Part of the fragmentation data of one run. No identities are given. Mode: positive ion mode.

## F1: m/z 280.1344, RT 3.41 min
99.082 4
108.001 6
122.095 4
125.062 5
139.991 5
172.075 5
173.000 5
178.095 5
180.080 8
203.104 32
203.920 5
204.105 7
207.875 5
208.113 7
210.092 13
211.093 8
217.117 5
224.144 5
236.106 7
237.113 10
240.123 6
242.144 5
249.149 5
250.032 5
252.139 6
263.120 5
263.198 7
280.133 100

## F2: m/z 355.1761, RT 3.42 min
113.061 5
121.101 5
142.080 5
147.054 5
147.127 5
148.950 8
153.093 6
160.015 5
161.028 7
178.076 5
189.145 5
205.090 5
227.091 6
247.205 5
251.121 5
254.861 7
273.183 12
275.163 6
277.131 6
285.038 6
293.248 5
297.122 5
311.156 5
327.203 6
335.120 6
339.202 10
353.163 5
355.173 100

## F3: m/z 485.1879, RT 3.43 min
100.113 9
137.014 9
168.112 8
177.095 15
181.087 9
182.023 11
185.061 8
190.096 10
221.153 13
257.160 10
268.180 9
271.075 8
289.145 9
314.160 8
342.118 8
367.698 8
380.154 9
385.223 10
403.245 21
405.261 100
406.265 25
425.223 8
440.213 8
449.160 9
482.247 21
483.184 11
483.253 9
485.184 31

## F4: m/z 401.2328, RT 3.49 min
131.054 6
141.065 7
162.092 7
163.154 7
165.017 6
211.075 6
236.155 8
261.173 7
263.081 6
283.206 6
285.220 8
288.965 6
323.136 9
323.185 8
324.150 6
324.186 6
341.207 8
343.250 7
350.684 7
359.753 6
362.158 8
373.174 6
379.134 6
385.228 8
394.191 7
398.204 8
399.214 28
401.229 100

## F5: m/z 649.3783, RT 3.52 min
123.102 10
144.053 10
245.132 10
267.183 9
278.288 10
279.115 13
329.117 11
373.192 16
379.254 10
387.202 11
401.236 10
426.187 9
432.229 10
434.170 10
447.263 10
462.149 11
506.763 10
535.195 10
551.224 10
565.231 12
575.373 9
590.740 12
617.722 10
628.299 14
630.288 11
630.484 10
647.347 14
649.374 100

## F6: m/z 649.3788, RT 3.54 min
120.080 12
134.106 10
235.122 13
265.190 16
269.988 11
313.177 11
319.179 11
378.139 11
394.251 12
405.264 11
446.267 11
459.326 11
464.227 10
465.248 10
475.108 10
475.251 16
489.297 12
507.243 10
531.721 11
550.749 12
555.818 12
565.682 10
629.306 13
632.420 11
646.393 16
647.310 14
647.389 16
649.379 100

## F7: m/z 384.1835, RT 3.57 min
121.111 6
136.974 10
148.075 5
167.088 6
184.029 6
187.144 5
199.053 5
243.070 5
254.163 6
256.121 6
275.204 5
287.095 6
290.165 8
292.165 9
299.032 6
299.132 7
305.169 9
308.975 11
313.184 9
332.045 6
338.140 5
345.236 8
365.211 8
380.248 8
381.199 6
381.261 14
382.264 15
384.183 100

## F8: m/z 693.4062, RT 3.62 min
101.003 9
101.083 14
104.095 11
107.968 11
143.092 9
147.115 11
201.125 11
206.080 10
237.221 11
241.145 10
257.147 9
284.135 10
303.207 10
329.203 18
345.243 11
354.175 9
373.186 16
380.189 12
384.178 26
399.258 10
420.195 9
441.224 14
459.245 9
475.249 22
479.330 9
563.290 11
679.436 10
693.405 100

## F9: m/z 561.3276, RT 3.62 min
195.122 6
203.162 8
222.128 6
226.974 7
233.052 7
241.144 11
247.134 8
250.124 6
255.153 9
256.159 8
263.143 6
290.864 7
329.161 7
339.198 7
343.176 6
356.136 7
357.207 6
387.198 19
388.199 8
407.078 7
444.205 8
469.768 6
505.206 7
506.222 9
521.501 6
537.289 6
559.245 7
561.325 100

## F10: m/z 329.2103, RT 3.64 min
92.947 4
130.087 3
140.821 4
146.107 3
187.146 4
202.224 3
203.105 4
208.237 4
211.140 4
218.077 3
237.111 4
241.073 4
247.146 4
249.184 6
251.204 3
257.192 3
259.161 4
261.982 4
285.134 3
295.166 4
298.193 5
310.128 4
315.201 4
316.203 3
325.205 5
327.157 7
327.190 6
329.208 100

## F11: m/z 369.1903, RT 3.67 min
105.067 9
129.075 11
151.113 20
152.021 11
159.078 9
169.102 10
170.084 9
191.040 12
195.111 9
200.045 10
201.095 10
220.996 9
239.180 10
251.103 9
251.126 25
258.278 18
262.107 10
266.966 9
279.012 12
287.250 15
291.173 9
297.142 11
308.140 11
310.121 9
317.223 9
323.270 11
334.140 9
369.187 100

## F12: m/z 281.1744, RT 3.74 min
118.037 5
121.063 33
121.101 8
122.071 6
125.095 7
137.091 5
159.077 7
163.009 6
163.090 9
166.096 13
171.064 6
191.076 5
203.102 6
207.100 100
208.106 16
220.183 5
235.127 14
241.111 5
244.133 5
246.155 8
263.161 19
264.162 6
265.183 6
266.183 7
279.127 11
279.194 23
279.284 9
281.173 44

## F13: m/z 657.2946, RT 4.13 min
230.152 16
236.054 10
284.138 8
292.113 11
342.155 12
349.238 11
371.192 9
425.184 9
441.228 11
495.230 14
510.221 9
533.217 14
562.675 8
565.241 10
572.289 11
583.260 11
585.275 10
593.246 21
598.277 8
608.272 29
609.278 13
610.263 10
639.275 14
640.291 41
641.289 9
642.298 10
643.302 8
657.292 100

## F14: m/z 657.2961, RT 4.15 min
222.107 4
243.163 4
256.131 4
276.158 4
331.204 4
387.244 7
489.231 4
516.310 4
552.211 4
565.245 4
566.251 6
567.244 4
572.288 5
583.239 4
584.258 4
593.233 7
594.250 5
608.273 17
609.275 7
610.273 11
628.255 5
639.279 6
640.299 19
641.298 11
642.308 9
643.294 4
655.260 6
657.291 100

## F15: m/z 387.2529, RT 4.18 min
109.064 2
109.991 3
117.070 3
123.120 3
135.120 3
151.114 3
156.896 3
175.109 4
188.155 3
202.145 3
206.057 3
214.981 4
217.126 2
235.092 3
291.081 2
292.117 3
305.251 2
305.293 3
308.892 2
318.067 2
320.114 3
327.229 12
328.231 5
339.196 4
345.095 2
385.194 4
385.234 16
387.252 100

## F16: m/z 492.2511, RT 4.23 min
164.923 7
184.088 8
210.119 7
219.053 7
228.039 7
269.044 7
274.747 9
277.184 7
295.172 8
299.131 9
302.227 7
305.734 9
311.159 11
315.195 7
333.068 9
363.269 8
365.198 10
366.218 7
369.168 9
387.260 8
394.760 7
404.655 7
418.316 7
435.174 7
457.140 7
457.378 7
467.280 9
492.249 100

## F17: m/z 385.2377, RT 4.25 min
109.064 2
160.037 1
160.125 2
189.165 2
192.036 2
197.128 2
204.144 1
206.132 2
211.144 1
224.984 1
259.059 1
265.106 1
275.031 1
305.109 2
307.100 2
307.194 3
308.969 1
309.137 2
316.135 1
325.216 5
327.226 2
327.747 1
340.203 1
343.227 2
383.191 3
383.221 4
383.263 2
385.236 100

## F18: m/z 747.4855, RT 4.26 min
145.103 4
163.121 5
171.178 4
187.035 4
188.136 3
199.143 7
225.118 4
227.171 4
311.068 4
319.118 4
325.215 11
326.207 9
343.227 3
347.101 3
357.974 4
369.160 4
376.226 4
377.265 4
381.093 3
385.236 100
386.237 20
387.242 9
406.262 4
433.138 3
558.815 4
593.263 4
637.404 4
677.232 4

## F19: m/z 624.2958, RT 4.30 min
132.995 3
167.143 4
169.019 4
175.111 3
263.113 3
304.150 4
312.195 3
343.839 4
351.139 3
358.200 4
365.200 4
383.205 6
385.231 12
386.242 4
402.105 3
418.283 4
424.886 4
436.691 3
449.168 4
451.279 3
480.585 4
518.039 3
531.280 3
559.088 3
612.734 4
621.310 4
622.343 3
624.288 100

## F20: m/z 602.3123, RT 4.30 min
137.098 11
147.041 15
152.070 11
154.007 12
155.029 10
159.124 11
161.063 12
165.054 12
165.158 12
167.069 11
200.050 11
218.061 20
257.143 11
385.231 13
424.224 100
425.223 24
426.222 33
428.248 15
456.253 29
457.252 12
458.246 22
478.274 15
538.183 12
570.280 43
571.283 15
572.288 25
599.218 10
602.306 14

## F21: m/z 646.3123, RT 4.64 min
159.072 11
165.135 15
190.087 11
191.145 11
212.984 13
221.150 11
227.144 12
240.261 12
256.092 11
271.092 11
294.107 13
359.189 11
393.994 12
432.279 15
459.232 11
592.328 11
596.272 100
597.278 46
598.263 27
599.269 35
621.254 12
628.301 84
629.299 36
630.294 20
631.299 16
639.320 12
643.993 12
646.309 44

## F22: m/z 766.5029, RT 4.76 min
158.079 4
227.147 4
247.127 4
288.919 5
325.211 6
328.230 4
343.216 6
355.138 5
356.177 5
356.233 6
362.250 5
384.294 5
385.235 100
386.236 26
387.250 13
388.254 6
397.204 4
398.181 4
404.249 6
405.200 4
414.037 5
425.137 5
427.253 4
439.203 5
469.072 4
583.768 4
600.333 5
697.718 4

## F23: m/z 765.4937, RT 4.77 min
100.113 5
156.109 5
189.944 6
191.082 5
224.113 10
233.161 6
285.214 5
301.128 6
324.333 5
325.214 28
326.217 9
327.228 6
344.219 6
347.153 6
385.235 100
386.236 38
387.249 10
399.042 6
401.225 30
402.219 7
403.238 6
404.275 5
561.114 5
610.817 7
727.932 6
732.417 6
749.421 7
763.461 10

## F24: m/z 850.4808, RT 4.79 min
133.025 2
171.064 2
219.065 2
279.162 2
324.124 2
385.232 5
401.224 2
410.235 2
423.152 2
440.383 2
445.262 2
447.252 3
469.177 2
489.142 3
492.224 2
525.257 2
557.094 2
559.298 2
581.271 7
582.283 3
583.279 2
597.351 2
696.338 10
697.340 6
698.345 3
750.712 2
795.803 2
850.474 100

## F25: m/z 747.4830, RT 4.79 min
109.106 3
170.112 3
239.177 3
281.210 3
285.223 3
289.036 4
324.914 3
325.214 16
326.216 4
342.202 3
347.405 3
355.223 3
380.992 3
383.216 3
385.234 100
386.239 32
387.243 6
401.231 3
419.252 3
429.268 4
458.422 4
485.180 3
545.302 3
597.030 3
604.767 3
680.836 4
704.921 3
747.477 11

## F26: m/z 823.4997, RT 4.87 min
182.118 7
245.113 5
268.179 5
285.217 5
325.217 16
326.213 6
327.198 5
327.230 9
341.209 15
342.214 4
343.227 10
347.150 5
372.230 5
383.221 14
384.224 5
385.233 27
386.240 16
401.229 29
402.232 14
403.244 100
404.249 20
405.248 5
432.196 6
443.242 12
444.240 5
445.254 5
461.248 5
823.493 7

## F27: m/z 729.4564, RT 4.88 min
133.103 6
227.177 11
235.132 11
236.134 6
253.164 8
260.127 6
301.107 9
306.219 6
307.149 11
307.228 9
308.150 8
309.202 57
310.207 15
313.175 7
317.219 6
323.202 24
323.245 6
357.152 7
380.705 7
383.220 70
384.220 17
415.216 7
421.158 6
437.199 6
443.241 100
444.240 41
445.241 11
461.245 7

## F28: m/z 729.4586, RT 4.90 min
149.092 8
160.894 4
201.128 4
215.191 4
228.081 5
235.129 10
301.215 6
309.204 46
310.205 11
323.199 12
324.212 6
344.175 4
365.226 4
383.219 50
384.225 7
385.218 5
387.660 4
394.132 5
441.179 4
442.218 4
443.241 100
444.244 22
445.243 5
452.235 4
461.263 5
500.292 4
530.276 4
560.312 4

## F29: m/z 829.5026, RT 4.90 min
100.115 23
128.107 21
130.055 18
156.100 53
170.064 19
172.073 18
182.121 25
213.161 22
246.108 24
264.125 30
270.208 23
306.184 21
344.239 26
347.146 34
397.302 26
403.246 17
405.247 22
408.228 19
410.281 17
413.268 23
432.195 59
434.202 19
445.259 19
559.292 37
560.292 22
568.301 28
598.336 19
829.499 100

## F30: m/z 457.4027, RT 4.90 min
93.075 8
95.086 8
119.047 8
131.083 8
144.089 9
149.100 10
157.099 8
170.105 13
193.089 13
196.026 9
200.047 14
220.059 9
223.131 9
246.164 10
301.219 9
307.152 10
310.194 8
321.201 8
329.186 11
369.137 8
373.217 9
374.198 9
397.787 9
424.221 31
425.230 14
426.225 15
443.246 13
457.399 100

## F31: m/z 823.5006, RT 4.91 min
268.180 3
325.213 6
326.215 3
327.189 2
327.229 7
343.224 10
344.226 2
383.218 6
384.220 3
385.235 21
386.240 20
387.245 4
401.227 18
402.237 2
403.246 100
404.247 37
405.251 3
406.255 2
432.196 2
443.239 21
444.242 4
445.255 2
823.494 7

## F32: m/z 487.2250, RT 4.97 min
76.003 4
143.085 5
158.109 5
159.116 4
160.130 4
197.140 4
255.315 4
256.031 4
258.290 5
264.128 4
313.172 5
323.196 5
325.176 4
325.213 4
326.289 4
356.207 5
381.311 4
383.218 25
384.221 15
385.238 4
426.142 4
442.934 5
443.240 100
444.243 66
445.245 15
461.255 6
470.292 5
485.288 5

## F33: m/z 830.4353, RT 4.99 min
115.021 6
156.106 7
173.061 7
183.120 6
213.115 6
314.178 7
321.155 7
339.175 6
340.867 7
345.142 6
347.144 9
352.188 9
352.909 7
370.166 10
397.299 8
432.197 14
433.188 9
435.209 9
443.238 8
483.256 7
546.050 7
677.289 7
718.715 7
755.408 7
757.132 7
791.318 7
828.490 14
830.431 100

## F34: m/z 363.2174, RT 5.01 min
107.085 4
121.102 5
123.116 4
145.100 3
149.134 4
161.099 3
203.180 3
211.068 3
229.075 3
265.191 3
269.227 2
270.233 2
273.220 3
279.194 2
283.207 4
284.132 2
284.207 2
285.220 3
287.199 2
301.218 11
302.223 3
319.225 2
323.133 3
325.169 3
345.248 3
360.237 5
361.237 23
363.215 100

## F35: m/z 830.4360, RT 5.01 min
128.109 6
130.056 6
149.132 6
156.105 11
157.175 6
179.140 6
335.174 7
337.148 8
371.163 7
384.188 6
389.217 6
397.315 12
408.188 6
409.248 6
423.067 6
430.211 6
443.238 9
483.268 10
540.267 7
549.069 6
680.868 7
698.358 10
753.256 6
809.108 6
825.298 6
827.499 7
828.493 11
830.431 100

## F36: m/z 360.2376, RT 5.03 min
105.067 3
119.090 3
129.077 2
133.100 3
140.053 3
143.085 6
147.116 3
148.117 3
161.139 3
171.115 4
175.147 4
176.114 2
177.132 3
181.108 3
189.167 3
201.161 3
230.912 3
243.213 3
269.225 3
271.088 4
273.212 3
283.207 5
301.216 9
303.224 3
319.228 3
358.146 4
358.186 3
360.235 100

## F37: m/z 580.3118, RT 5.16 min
159.130 11
174.046 10
228.063 12
239.005 12
251.160 11
278.093 15
287.166 10
309.018 10
324.141 14
355.085 10
379.164 10
380.178 14
381.173 10
392.168 26
393.175 13
426.291 12
436.796 11
458.968 13
464.193 45
465.195 19
484.826 11
534.281 16
538.253 10
544.806 10
562.304 14
563.302 11
578.697 11
580.308 100

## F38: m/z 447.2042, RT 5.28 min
122.058 6
124.079 7
135.046 12
149.057 6
152.066 5
163.093 5
171.113 6
196.001 6
217.070 6
217.097 7
230.162 6
232.094 7
252.196 7
292.191 16
318.209 7
329.251 6
337.192 5
370.205 6
373.094 6
405.232 7
409.695 6
411.229 13
415.196 7
420.272 6
431.031 7
442.181 7
445.166 6
447.201 100

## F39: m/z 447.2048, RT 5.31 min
120.048 1
124.078 2
135.043 2
138.064 1
152.071 3
153.054 1
175.040 1
181.990 1
203.151 1
207.138 1
217.095 1
232.098 1
292.191 3
293.199 1
314.128 1
314.177 1
325.175 1
382.746 1
384.226 1
389.249 1
390.851 1
398.219 1
411.223 5
415.155 1
444.245 1
445.187 1
445.259 3
447.202 100

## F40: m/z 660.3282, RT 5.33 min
109.859 10
230.153 16
246.067 12
265.151 19
281.097 10
292.110 18
297.134 9
301.175 10
312.123 9
325.175 9
328.127 12
333.212 11
369.206 11
381.252 9
439.239 11
473.265 12
519.257 10
533.180 10
562.323 11
610.284 100
611.291 15
612.283 42
613.280 13
642.310 52
643.317 25
644.316 23
657.995 11
660.322 33

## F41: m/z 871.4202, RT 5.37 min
232.096 3
272.092 2
292.188 9
314.171 2
389.242 3
411.224 10
447.201 100
448.202 22
449.200 28
450.202 9
451.207 2

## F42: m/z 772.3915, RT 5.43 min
179.108 5
289.172 6
334.246 6
351.050 6
410.235 6
417.222 5
430.785 7
444.259 8
445.272 5
447.206 10
447.259 6
449.235 5
451.465 6
456.192 7
463.220 7
519.286 5
549.643 6
570.346 7
592.324 8
593.320 9
594.340 8
595.333 5
624.333 15
625.341 8
660.854 6
669.935 5
679.347 6
772.390 100

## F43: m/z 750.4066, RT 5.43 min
117.079 6
164.106 9
165.163 19
182.124 7
185.134 6
193.048 6
194.161 6
226.943 6
250.111 6
262.218 11
263.217 10
291.217 7
310.209 7
341.125 6
378.194 17
379.190 8
397.720 6
423.294 6
427.248 7
428.263 9
483.127 6
501.790 6
570.342 100
571.346 30
572.349 9
588.348 12
589.347 8
626.857 6

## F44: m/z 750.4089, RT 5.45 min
109.103 4
116.068 3
147.088 3
149.059 4
165.163 11
193.159 4
194.164 3
247.130 3
262.217 12
309.291 3
319.065 3
337.368 3
360.117 3
376.176 4
378.190 21
379.193 5
422.288 5
490.046 3
512.220 3
569.998 3
570.342 100
571.347 42
572.352 5
573.351 3
588.352 4
732.395 4
733.270 3
748.589 3

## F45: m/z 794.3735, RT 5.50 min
149.996 10
245.123 8
298.011 12
352.188 22
368.656 11
370.191 20
378.066 16
386.239 9
401.240 9
403.256 10
412.203 10
425.199 9
428.257 13
434.872 11
519.287 9
526.331 17
532.250 100
533.248 14
534.251 14
565.218 8
632.315 13
646.321 12
647.320 10
652.323 8
700.244 11
747.282 10
778.457 8
794.368 41

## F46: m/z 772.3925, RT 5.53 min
203.054 1
330.203 3
331.207 1
332.218 3
444.273 4
445.276 2
446.288 5
447.287 2
510.269 4
511.273 1
512.266 1
570.343 2
571.343 1
592.325 5
593.322 2
594.337 7
595.343 3
596.349 1
610.338 1
611.331 1
624.336 14
625.336 4
626.338 1
772.389 100

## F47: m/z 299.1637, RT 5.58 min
119.086 2
133.101 6
143.098 3
185.035 2
185.097 2
186.139 2
191.109 2
191.178 3
199.106 2
201.173 2
222.082 3
223.096 2
229.198 2
233.046 3
239.193 2
248.126 3
252.168 2
259.069 2
261.179 4
265.195 4
270.180 3
273.229 2
274.177 3
274.253 2
283.209 3
294.070 5
295.081 2
299.163 100

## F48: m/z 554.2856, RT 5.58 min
202.086 4
206.083 4
207.076 5
277.181 4
279.119 4
293.145 15
294.149 4
307.125 16
308.129 5
324.126 4
365.207 5
393.202 8
401.179 4
407.463 4
412.193 5
415.099 4
444.253 4
456.074 5
464.656 4
468.232 4
469.219 4
519.280 5
524.315 10
531.767 4
540.309 7
541.325 4
552.390 4
554.283 100

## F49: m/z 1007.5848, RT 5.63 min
165.125 5
179.143 5
187.122 6
263.133 5
268.180 7
313.079 5
313.174 6
388.256 5
403.208 5
432.100 5
460.039 5
484.257 5
495.112 7
533.256 6
554.285 16
555.288 5
585.982 5
616.349 5
643.065 7
646.309 5
707.409 5
785.877 7
863.359 5
886.403 5
921.476 5
946.037 5
1005.036 5
1007.576 100

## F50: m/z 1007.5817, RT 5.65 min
198.071 4
273.140 4
301.180 5
331.186 4
371.175 4
372.169 4
379.185 4
409.116 5
425.067 4
469.361 5
527.787 4
551.749 4
555.292 5
556.279 4
578.692 4
585.274 4
610.715 4
613.334 4
628.842 5
665.374 4
714.354 4
743.431 4
853.248 4
877.319 4
935.787 4
947.500 4
1003.213 4
1007.580 100

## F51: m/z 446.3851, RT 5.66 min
162.123 10
179.143 8
199.089 9
200.149 10
203.026 10
238.172 9
246.080 10
249.152 10
259.216 9
260.175 8
267.217 8
311.366 9
314.156 9
365.153 9
366.272 8
391.222 10
395.346 9
398.209 8
398.252 9
400.244 11
401.161 13
410.175 9
411.229 9
425.244 15
427.298 9
437.149 9
444.284 9
446.381 100

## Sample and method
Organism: Cyanobacteria
Acquired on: maXis
Preparation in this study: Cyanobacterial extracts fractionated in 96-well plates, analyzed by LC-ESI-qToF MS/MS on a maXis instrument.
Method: LC-ESI-qToF MS/MS, maXis
Data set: Cyanobacteria
MassIVE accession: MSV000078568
